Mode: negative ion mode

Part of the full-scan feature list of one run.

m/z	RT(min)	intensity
485.281	17.80	4.8e1
132.871	17.80	4.4e1
221.804	17.80	2.0e1
415.648	17.88	3.6e1
350.692	17.88	2.6e1
114.935	17.88	2.5e1
141.866	17.89	4.5e1
178.833	17.89	4.9e1
358.717	17.89	4.5e1
190.829	17.89	3.7e1
129.868	17.89	3.3e1
143.864	17.90	4.5e1
181.837	17.90	3.1e1
209.824	17.90	2.5e1
245.802	17.90	2.4e1
165.842	17.90	1.8e1
208.827	17.91	4.5e1
179.837	17.91	2.5e1
112.984	17.93	4.3e1
599.623	17.93	3.0e1
138.906	17.93	2.6e1
135.899	17.94	3.3e1
252.827	17.94	3.3e1
186.876	17.94	1.8e1
663.593	17.94	1.6e1
136.871	17.94	4.9e1
654.634	17.94	4.8e1
208.838	17.94	4.1e1
648.617	17.94	3.2e1
324.755	17.94	2.7e1
368.750	17.94	2.2e1
138.868	17.95	2.5e1
171.875	17.95	2.3e1
219.869	17.95	2.3e1
513.673	17.95	2.0e1
749.533	17.95	1.9e1
465.786	17.95	1.9e1
420.779	17.96	4.4e1
182.897	17.96	3.0e1
414.753	17.96	2.5e1
